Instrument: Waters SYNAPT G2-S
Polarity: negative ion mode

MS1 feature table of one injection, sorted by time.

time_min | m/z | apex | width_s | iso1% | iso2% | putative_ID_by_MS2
0.70 | 165.041 | 2.1e4 | 17 | - | - |
0.76 | 179.056 | 1.0e5 | 20 | - | - | C6H11O6-
0.76 | 260.874 | 8.1e3 | 17 | - | - |
0.76 | 300.039 | 4.9e3 | 12 | - | - |
0.76 | 101.024 | 2.4e3 | 12 | - | - |
0.84 | 191.020 | 1.0e6 | 17 | 5 | - |
0.84 | 111.009 | 5.5e5 | 13 | - | - |
0.84 | 167.021 | 1.6e5 | 13 | - | - |
0.84 | 173.009 | 5.6e4 | 13 | 6 | - |
0.84 | 129.019 | 4.8e4 | 17 | 6 | - |
0.84 | 254.982 | 1.4e4 | 17 | - | - |
0.84 | 188.002 | 8.3e3 | 25 | - | - |
0.84 | 147.030 | 8.1e3 | 17 | - | - |
0.84 | 261.026 | 7.7e3 | 29 | - | - |
0.84 | 154.999 | 5.7e3 | 17 | - | - |
0.84 | 175.025 | 4.9e3 | 17 | - | - |
0.84 | 125.024 | 4.8e3 | 13 | - | - |
0.84 | 133.051 | 3.6e3 | 20 | - | - |
0.84 | 236.970 | 2.1e3 | 13 | - | - |
0.90 | 216.910 | 5.0e4 | 17 | - | - |
0.90 | 194.928 | 5.7e3 | 17 | - | - |
0.90 | 218.906 | 4.1e3 | 17 | - | - |
0.90 | 358.840 | 3.9e3 | 17 | - | - |
0.90 | 194.960 | 2.5e3 | 12 | - | - |
0.90 | 243.063 | 2.0e3 | 17 | - | - |
0.98 | 310.969 | 2.3e4 | 15 | - | - |
0.98 | 430.919 | 7.6e3 | 12 | - | - |
0.98 | 435.957 | 4.7e3 | 15 | - | - |
0.98 | 452.901 | 4.0e3 | 16 | - | - |
0.98 | 347.946 | 3.5e3 | 16 | - | - |
0.98 | 348.925 | 3.1e3 | 16 | - | - |
0.98 | 148.041 | 2.9e3 | 20 | - | - |
0.98 | 363.881 | 2.3e3 | 16 | - | - |
0.98 | 341.898 | 1.9e3 | 15 | - | - |
1.04 | 227.997 | 5.3e4 | 16 | 8 | 4 | C8H6NO5S-
1.04 | 405.028 | 2.9e4 | 12 | 14 | 3 |
1.04 | 332.951 | 1.2e4 | 16 | 9 | 7 |
1.04 | 427.010 | 9.9e3 | 16 | - | - |
1.04 | 524.978 | 5.1e3 | 12 | - | - |
1.04 | 442.005 | 3.4e3 | 16 | - | - |
